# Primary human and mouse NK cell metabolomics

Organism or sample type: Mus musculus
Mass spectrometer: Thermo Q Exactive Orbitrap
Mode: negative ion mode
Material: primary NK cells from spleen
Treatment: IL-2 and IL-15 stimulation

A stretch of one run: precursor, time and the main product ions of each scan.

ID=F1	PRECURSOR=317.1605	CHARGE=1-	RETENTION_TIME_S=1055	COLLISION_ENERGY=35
# peak_mz RA
59.008 44.4
70.040 49.7
87.008 100.0
91.075 55.2
91.079 73.1
111.988 54.7
112.885 48.8
241.085 49.5
277.154 50.1
//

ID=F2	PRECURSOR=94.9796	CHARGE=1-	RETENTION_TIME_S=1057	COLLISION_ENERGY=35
# peak_mz RA
76.969 100.0
94.980 33.3
//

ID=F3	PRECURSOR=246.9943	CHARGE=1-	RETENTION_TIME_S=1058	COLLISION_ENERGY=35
# peak_mz RA
60.992 100.0
//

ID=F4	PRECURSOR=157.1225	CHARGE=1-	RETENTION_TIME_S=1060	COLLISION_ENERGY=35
# peak_mz RA
56.071 1.4
74.993 4.3
90.970 5.7
94.980 2.3
113.060 5.1
113.096 1.8
157.123 100.0
//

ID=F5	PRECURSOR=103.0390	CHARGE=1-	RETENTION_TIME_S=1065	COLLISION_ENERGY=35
# peak_mz RA
57.033 100.0
59.013 25.4
59.024 16.3
59.049 30.7
103.039 36.9
//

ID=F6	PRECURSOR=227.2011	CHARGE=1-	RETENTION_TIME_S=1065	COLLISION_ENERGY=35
# peak_mz RA
91.079 7.2
227.202 100.0
//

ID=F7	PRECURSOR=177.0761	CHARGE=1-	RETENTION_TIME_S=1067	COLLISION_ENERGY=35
# peak_mz RA
56.048 17.1
73.028 100.0
91.079 35.8
159.065 57.5
177.076 68.3
//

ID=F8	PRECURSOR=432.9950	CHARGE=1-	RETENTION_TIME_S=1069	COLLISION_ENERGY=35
# peak_mz RA
60.992 100.0
//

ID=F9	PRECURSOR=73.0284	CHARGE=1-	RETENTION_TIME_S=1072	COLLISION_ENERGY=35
# peak_mz RA
54.411 2.2
63.084 2.2
73.028 100.0
//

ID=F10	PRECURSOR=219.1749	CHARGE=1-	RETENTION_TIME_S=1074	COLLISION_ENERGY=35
# peak_mz RA
57.033 6.8
87.008 5.1
117.982 4.7
134.854 4.7
200.797 4.3
201.112 6.2
219.175 100.0
//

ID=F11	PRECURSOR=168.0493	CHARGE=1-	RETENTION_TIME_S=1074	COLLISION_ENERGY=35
# peak_mz RA
61.944 6.4
81.952 39.3
107.016 8.6
114.923 7.6
125.096 13.2
155.075 8.9
158.135 9.1
168.049 100.0
//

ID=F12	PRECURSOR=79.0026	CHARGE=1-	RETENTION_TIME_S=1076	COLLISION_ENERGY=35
# peak_mz RA
60.677 2.0
60.992 100.0
//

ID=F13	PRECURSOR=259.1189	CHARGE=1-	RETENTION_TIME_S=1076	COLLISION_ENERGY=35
# peak_mz RA
51.801 36.5
61.328 37.0
64.788 36.7
81.356 38.5
87.008 100.0
87.231 42.5
103.302 39.1
146.892 47.1
//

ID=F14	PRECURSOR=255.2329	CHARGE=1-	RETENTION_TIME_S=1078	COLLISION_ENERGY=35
# peak_mz RA
91.944 1.3
154.043 1.2
177.215 1.2
224.994 1.4
237.091 1.5
255.233 100.0
//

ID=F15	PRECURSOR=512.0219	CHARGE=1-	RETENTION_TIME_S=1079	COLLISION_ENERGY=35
# peak_mz RA
60.992 100.0
91.079 3.6
383.409 2.0
//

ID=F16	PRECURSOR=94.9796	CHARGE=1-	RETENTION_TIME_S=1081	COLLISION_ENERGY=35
# peak_mz RA
76.969 100.0
94.980 34.6
//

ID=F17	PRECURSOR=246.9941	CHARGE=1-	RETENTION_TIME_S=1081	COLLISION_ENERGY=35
# peak_mz RA
60.992 100.0
//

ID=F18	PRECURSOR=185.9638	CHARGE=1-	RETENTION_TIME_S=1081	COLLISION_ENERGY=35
# peak_mz RA
60.992 100.0
61.995 34.0
87.007 46.3
91.077 38.8
114.070 41.3
114.957 53.1
116.044 44.2
125.096 53.4
//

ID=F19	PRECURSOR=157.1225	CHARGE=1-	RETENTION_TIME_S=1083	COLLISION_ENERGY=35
# peak_mz RA
74.993 4.1
90.970 5.6
94.979 4.2
108.006 2.1
113.060 8.1
139.075 2.8
148.153 1.8
157.123 100.0
//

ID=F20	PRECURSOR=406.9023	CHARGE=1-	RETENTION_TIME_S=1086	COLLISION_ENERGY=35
# peak_mz RA
50.002 17.1
78.936 23.9
91.078 53.6
113.138 23.5
146.007 32.4
157.109 27.3
274.894 100.0
292.342 28.6
292.904 52.9
311.151 29.1
//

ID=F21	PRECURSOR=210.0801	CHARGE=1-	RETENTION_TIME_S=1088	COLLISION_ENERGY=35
# peak_mz RA
78.890 4.8
79.956 10.5
166.054 100.0
192.903 6.8
//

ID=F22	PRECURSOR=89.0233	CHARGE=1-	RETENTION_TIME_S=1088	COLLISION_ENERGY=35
# peak_mz RA
59.013 4.3
73.010 4.0
74.989 1.7
75.060 1.6
87.008 1.9
89.023 100.0
//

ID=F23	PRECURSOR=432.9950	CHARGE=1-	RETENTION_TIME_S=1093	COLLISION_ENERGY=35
# peak_mz RA
60.992 100.0
117.568 2.1
254.295 2.1
//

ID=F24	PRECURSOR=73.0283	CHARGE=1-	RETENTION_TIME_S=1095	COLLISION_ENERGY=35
# peak_mz RA
58.502 2.3
63.618 2.4
68.012 2.1
73.028 100.0
//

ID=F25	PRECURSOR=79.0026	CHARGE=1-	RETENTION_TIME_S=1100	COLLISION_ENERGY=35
# peak_mz RA
58.993 2.0
60.992 100.0
//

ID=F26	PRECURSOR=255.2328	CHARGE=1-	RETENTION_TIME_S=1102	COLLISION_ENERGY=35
# peak_mz RA
86.045 1.1
91.078 1.8
182.072 1.2
186.781 1.4
236.908 1.7
255.233 100.0
//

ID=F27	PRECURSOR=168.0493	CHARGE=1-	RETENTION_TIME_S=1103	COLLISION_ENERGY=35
# peak_mz RA
74.017 6.3
74.983 5.5
81.952 45.7
91.077 8.9
125.096 12.4
168.049 100.0
//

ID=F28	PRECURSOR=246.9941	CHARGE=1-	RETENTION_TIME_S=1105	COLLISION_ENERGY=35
# peak_mz RA
60.992 100.0
//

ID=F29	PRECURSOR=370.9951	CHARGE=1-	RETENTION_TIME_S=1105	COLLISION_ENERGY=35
# peak_mz RA
60.992 100.0
91.077 4.1
//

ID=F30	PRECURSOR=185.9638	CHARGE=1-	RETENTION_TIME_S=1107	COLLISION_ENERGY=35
# peak_mz RA
60.992 100.0
87.007 36.5
91.079 42.7
92.859 33.7
149.040 34.3
//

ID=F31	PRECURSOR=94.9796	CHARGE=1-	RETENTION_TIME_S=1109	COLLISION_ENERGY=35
# peak_mz RA
76.969 100.0
94.980 32.8
//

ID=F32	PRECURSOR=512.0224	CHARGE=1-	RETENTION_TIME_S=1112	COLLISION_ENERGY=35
# peak_mz RA
60.992 100.0
79.002 2.6
91.076 4.3
492.505 2.2
//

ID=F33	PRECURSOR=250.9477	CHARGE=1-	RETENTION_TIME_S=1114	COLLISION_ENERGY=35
# peak_mz RA
52.471 4.5
89.559 5.1
105.371 5.5
109.452 5.3
113.743 6.2
214.926 100.0
232.938 17.8
//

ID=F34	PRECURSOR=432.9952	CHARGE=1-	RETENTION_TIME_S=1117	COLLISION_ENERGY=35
# peak_mz RA
60.992 100.0
211.181 2.7
268.849 2.3
291.041 2.5
//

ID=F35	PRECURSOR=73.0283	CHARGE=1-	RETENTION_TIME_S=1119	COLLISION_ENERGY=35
# peak_mz RA
72.992 3.3
73.028 100.0
//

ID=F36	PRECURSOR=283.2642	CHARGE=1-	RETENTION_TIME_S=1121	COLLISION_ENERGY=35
# peak_mz RA
57.099 7.0
65.391 7.4
68.159 7.6
72.465 10.0
82.390 8.1
85.189 8.0
91.079 12.2
103.660 8.8
104.359 8.1
107.057 9.9
283.264 100.0
//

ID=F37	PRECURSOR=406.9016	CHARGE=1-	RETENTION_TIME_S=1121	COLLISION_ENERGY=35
# peak_mz RA
62.974 12.1
66.885 15.6
70.083 14.3
74.018 13.3
91.078 40.3
120.875 16.5
133.903 15.9
192.994 13.9
206.942 15.1
247.138 18.1
274.893 100.0
292.905 42.5
317.383 18.3
//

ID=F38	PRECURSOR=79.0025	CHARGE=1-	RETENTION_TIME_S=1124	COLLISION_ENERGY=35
# peak_mz RA
58.993 2.5
60.992 100.0
//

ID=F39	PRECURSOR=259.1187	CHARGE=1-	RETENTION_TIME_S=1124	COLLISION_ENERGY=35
# peak_mz RA
87.008 100.0
113.848 51.7
115.039 59.2
139.859 45.2
153.952 45.9
183.885 45.1
//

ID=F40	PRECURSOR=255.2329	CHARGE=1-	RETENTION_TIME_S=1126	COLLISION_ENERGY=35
# peak_mz RA
58.042 1.0
198.060 1.2
255.233 100.0
//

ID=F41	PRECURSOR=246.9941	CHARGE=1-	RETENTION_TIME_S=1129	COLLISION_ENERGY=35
# peak_mz RA
60.992 100.0
//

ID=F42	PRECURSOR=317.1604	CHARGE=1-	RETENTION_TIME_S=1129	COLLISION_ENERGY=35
# peak_mz RA
87.008 77.0
91.078 100.0
135.082 40.7
142.144 43.8
244.100 41.8
245.074 40.9
//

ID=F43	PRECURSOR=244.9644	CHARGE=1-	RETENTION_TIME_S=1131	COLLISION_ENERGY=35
# peak_mz RA
70.908 78.3
79.968 91.4
87.007 100.0
148.050 89.6
225.099 100.0
//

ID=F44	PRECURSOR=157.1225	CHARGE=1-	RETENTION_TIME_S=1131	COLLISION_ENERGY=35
# peak_mz RA
74.993 3.1
87.008 2.2
90.942 1.7
90.970 4.3
94.979 2.4
113.060 8.8
113.096 2.2
157.123 100.0
//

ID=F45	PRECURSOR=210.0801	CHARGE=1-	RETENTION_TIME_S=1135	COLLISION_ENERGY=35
# peak_mz RA
79.956 7.8
91.077 6.9
111.877 6.4
166.054 100.0
//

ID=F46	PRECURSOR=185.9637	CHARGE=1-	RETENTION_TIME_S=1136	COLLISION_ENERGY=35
# peak_mz RA
52.212 28.4
52.260 33.0
60.992 100.0
63.293 34.2
75.767 37.8
105.229 34.1
117.820 40.5
//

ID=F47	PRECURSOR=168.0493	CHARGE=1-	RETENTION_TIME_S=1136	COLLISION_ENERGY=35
# peak_mz RA
68.995 6.4
81.952 38.9
91.078 6.3
99.917 6.9
105.047 5.7
125.096 7.2
168.049 100.0
//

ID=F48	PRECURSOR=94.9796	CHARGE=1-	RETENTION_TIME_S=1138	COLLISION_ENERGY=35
# peak_mz RA
76.969 100.0
94.980 34.5
//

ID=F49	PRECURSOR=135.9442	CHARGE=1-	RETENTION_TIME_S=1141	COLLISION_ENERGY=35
# peak_mz RA
80.964 7.3
90.911 6.9
93.033 9.7
109.941 100.0
135.944 70.8
//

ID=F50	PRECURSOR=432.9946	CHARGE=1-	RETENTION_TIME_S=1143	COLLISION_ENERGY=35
# peak_mz RA
60.992 100.0
290.847 2.2
389.735 2.2
//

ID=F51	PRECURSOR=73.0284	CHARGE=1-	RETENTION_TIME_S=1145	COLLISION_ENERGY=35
# peak_mz RA
57.572 2.5
59.465 2.6
61.092 2.1
73.028 100.0
//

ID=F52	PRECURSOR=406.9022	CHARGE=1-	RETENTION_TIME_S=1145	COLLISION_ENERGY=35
# peak_mz RA
50.907 8.6
91.076 20.8
214.253 11.5
274.894 100.0
285.043 12.1
292.904 42.9
//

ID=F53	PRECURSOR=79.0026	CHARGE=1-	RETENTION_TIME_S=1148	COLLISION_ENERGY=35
# peak_mz RA
60.992 100.0
//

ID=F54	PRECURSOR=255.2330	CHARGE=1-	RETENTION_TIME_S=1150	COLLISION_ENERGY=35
# peak_mz RA
78.084 1.1
91.074 2.4
91.080 3.0
95.073 1.4
115.148 1.3
120.070 1.4
155.046 1.4
187.930 1.3
255.233 100.0
//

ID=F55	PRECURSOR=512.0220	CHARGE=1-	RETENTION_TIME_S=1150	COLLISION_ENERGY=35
# peak_mz RA
60.992 100.0
79.002 3.4
91.075 3.0
//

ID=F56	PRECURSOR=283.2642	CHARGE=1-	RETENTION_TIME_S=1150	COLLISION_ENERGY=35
# peak_mz RA
91.077 11.2
92.924 8.0
100.007 7.4
115.978 10.2
150.055 8.0
213.878 9.3
233.178 8.9
283.264 100.0
//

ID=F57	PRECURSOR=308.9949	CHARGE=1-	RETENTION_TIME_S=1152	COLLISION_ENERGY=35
# peak_mz RA
60.992 100.0
91.076 2.5
91.081 2.1
103.885 2.0
//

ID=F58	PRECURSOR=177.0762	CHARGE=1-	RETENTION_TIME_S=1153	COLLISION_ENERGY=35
# peak_mz RA
73.028 100.0
78.958 23.2
159.065 21.1
177.077 25.1
//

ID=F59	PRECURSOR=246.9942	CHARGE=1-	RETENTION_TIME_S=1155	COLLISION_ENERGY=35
# peak_mz RA
60.992 100.0
//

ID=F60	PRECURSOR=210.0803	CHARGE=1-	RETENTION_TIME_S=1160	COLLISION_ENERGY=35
# peak_mz RA
66.309 5.1
79.957 6.3
91.078 7.5
135.228 4.6
166.054 100.0
//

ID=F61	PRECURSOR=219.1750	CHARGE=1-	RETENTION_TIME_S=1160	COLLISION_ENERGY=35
# peak_mz RA
56.063 2.9
57.033 4.3
64.075 3.1
68.932 3.2
84.954 3.6
87.008 3.4
87.928 3.2
201.113 5.2
219.175 100.0
//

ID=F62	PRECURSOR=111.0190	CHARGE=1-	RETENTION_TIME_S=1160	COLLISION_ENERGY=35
# peak_mz RA
55.357 4.9
67.812 5.3
68.892 6.5
111.019 100.0
//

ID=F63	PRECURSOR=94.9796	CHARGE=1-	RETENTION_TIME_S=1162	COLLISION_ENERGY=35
# peak_mz RA
76.969 100.0
94.980 36.1
//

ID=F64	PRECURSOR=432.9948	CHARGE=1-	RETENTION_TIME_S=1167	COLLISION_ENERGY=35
# peak_mz RA
60.992 100.0
146.158 2.0
209.859 2.2
//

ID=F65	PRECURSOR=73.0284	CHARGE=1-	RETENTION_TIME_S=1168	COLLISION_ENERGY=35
# peak_mz RA
72.992 5.2
73.028 100.0
//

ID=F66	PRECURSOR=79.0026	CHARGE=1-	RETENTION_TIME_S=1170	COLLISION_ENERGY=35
# peak_mz RA
50.469 2.4
60.992 100.0
62.947 2.0
75.124 2.3
//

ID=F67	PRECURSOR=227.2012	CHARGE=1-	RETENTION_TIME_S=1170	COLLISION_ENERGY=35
# peak_mz RA
55.980 5.6
64.087 5.5
91.076 8.5
119.848 6.5
161.152 6.3
204.984 7.5
227.202 100.0
//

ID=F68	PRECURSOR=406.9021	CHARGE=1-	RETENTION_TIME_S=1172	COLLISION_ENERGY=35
# peak_mz RA
85.036 11.8
91.076 32.1
91.081 21.4
133.078 13.0
146.170 14.6
274.893 100.0
292.904 55.6
344.897 13.4
//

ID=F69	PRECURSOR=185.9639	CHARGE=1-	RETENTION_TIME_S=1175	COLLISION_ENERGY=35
# peak_mz RA
60.992 100.0
114.888 33.1
140.958 28.9
147.015 31.8
151.161 27.6
//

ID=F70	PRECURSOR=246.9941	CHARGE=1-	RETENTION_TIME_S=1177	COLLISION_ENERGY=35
# peak_mz RA
60.992 100.0
//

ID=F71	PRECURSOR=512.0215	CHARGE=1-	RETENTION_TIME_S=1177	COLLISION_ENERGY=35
# peak_mz RA
60.992 100.0
79.002 2.8
91.075 3.9
91.080 4.0
249.006 2.5
369.204 2.0
//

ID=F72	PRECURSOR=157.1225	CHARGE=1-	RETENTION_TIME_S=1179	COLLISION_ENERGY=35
# peak_mz RA
60.912 1.5
74.993 2.3
90.970 4.9
94.979 2.9
111.080 2.3
113.060 8.1
157.123 100.0
//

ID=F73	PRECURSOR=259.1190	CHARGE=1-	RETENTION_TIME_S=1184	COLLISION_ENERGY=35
# peak_mz RA
87.008 100.0
91.076 35.4
91.081 34.6
97.065 38.4
112.055 27.0
116.952 30.8
259.118 56.2
//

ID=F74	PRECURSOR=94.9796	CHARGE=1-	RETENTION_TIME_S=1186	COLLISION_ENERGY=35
# peak_mz RA
76.969 100.0
94.980 35.4
//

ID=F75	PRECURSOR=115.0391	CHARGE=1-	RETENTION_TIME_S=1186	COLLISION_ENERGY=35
# peak_mz RA
58.069 5.8
59.013 14.2
71.013 5.5
71.049 100.0
97.029 21.9
115.039 52.2
//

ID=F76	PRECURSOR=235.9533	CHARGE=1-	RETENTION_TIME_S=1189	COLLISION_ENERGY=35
# peak_mz RA
61.987 100.0
67.045 24.1
91.079 29.0
220.146 24.9
//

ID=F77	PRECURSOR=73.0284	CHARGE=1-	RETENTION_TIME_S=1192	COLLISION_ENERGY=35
# peak_mz RA
54.586 2.2
58.614 2.5
59.636 2.2
63.000 2.4
66.078 2.7
70.428 2.6
73.028 100.0
//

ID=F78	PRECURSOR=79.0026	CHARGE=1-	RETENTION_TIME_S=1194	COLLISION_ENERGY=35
# peak_mz RA
60.992 100.0
//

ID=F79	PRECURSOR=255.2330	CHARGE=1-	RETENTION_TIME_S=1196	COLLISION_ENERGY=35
# peak_mz RA
91.075 3.6
228.223 1.7
255.233 100.0
//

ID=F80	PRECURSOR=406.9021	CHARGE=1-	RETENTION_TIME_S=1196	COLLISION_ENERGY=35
# peak_mz RA
57.981 14.9
129.054 14.8
203.177 14.6
274.893 100.0
292.902 69.4
336.225 15.6
341.212 15.0
//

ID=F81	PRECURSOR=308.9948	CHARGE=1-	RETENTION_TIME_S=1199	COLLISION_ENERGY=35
# peak_mz RA
60.992 100.0
//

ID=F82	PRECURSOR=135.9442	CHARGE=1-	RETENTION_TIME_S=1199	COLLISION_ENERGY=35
# peak_mz RA
56.073 7.7
83.941 7.6
84.033 8.4
93.034 8.7
109.941 100.0
116.116 8.5
135.944 70.5
//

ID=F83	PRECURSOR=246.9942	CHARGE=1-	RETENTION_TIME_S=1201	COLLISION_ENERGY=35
# peak_mz RA
60.992 100.0
//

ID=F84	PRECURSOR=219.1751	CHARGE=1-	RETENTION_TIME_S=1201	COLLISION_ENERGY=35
# peak_mz RA
61.026 4.4
73.886 4.9
87.008 6.3
87.974 4.7
91.078 6.9
122.859 5.7
201.113 7.4
219.175 100.0
//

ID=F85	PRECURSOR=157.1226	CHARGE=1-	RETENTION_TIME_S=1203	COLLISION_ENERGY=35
# peak_mz RA
50.022 1.4
65.964 1.8
74.992 1.9
90.970 3.9
95.027 2.0
113.060 8.1
113.096 2.3
157.123 100.0
//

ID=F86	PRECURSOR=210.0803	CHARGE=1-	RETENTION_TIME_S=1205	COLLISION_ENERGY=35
# peak_mz RA
50.728 3.6
53.579 3.5
54.286 3.4
64.548 4.3
64.610 3.6
69.873 3.6
72.849 5.7
75.482 4.1
91.075 5.0
104.476 4.2
143.738 5.0
166.054 100.0
190.797 4.7
//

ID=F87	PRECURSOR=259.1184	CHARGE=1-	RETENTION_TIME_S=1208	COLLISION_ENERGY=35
# peak_mz RA
54.978 29.2
55.895 28.0
87.008 100.0
91.076 54.9
99.950 38.8
118.081 40.5
172.945 44.7
259.119 65.2
//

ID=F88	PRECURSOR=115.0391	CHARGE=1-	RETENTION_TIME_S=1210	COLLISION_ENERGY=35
# peak_mz RA
53.919 5.2
59.013 15.4
71.012 10.2
71.049 100.0
97.029 24.6
115.039 56.1
//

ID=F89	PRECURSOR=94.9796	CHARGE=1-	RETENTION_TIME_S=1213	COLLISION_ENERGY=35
# peak_mz RA
76.969 100.0
94.980 34.2
//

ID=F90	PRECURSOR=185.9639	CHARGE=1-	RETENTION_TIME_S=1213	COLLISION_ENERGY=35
# peak_mz RA
52.898 28.1
59.908 30.8
60.992 100.0
61.995 46.1
74.014 36.4
91.075 54.6
92.933 37.0
107.924 39.6
129.965 34.9
//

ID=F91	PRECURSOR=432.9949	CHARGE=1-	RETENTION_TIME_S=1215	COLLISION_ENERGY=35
# peak_mz RA
60.992 100.0
255.155 2.3
296.362 2.1
313.976 2.2
419.385 2.0
//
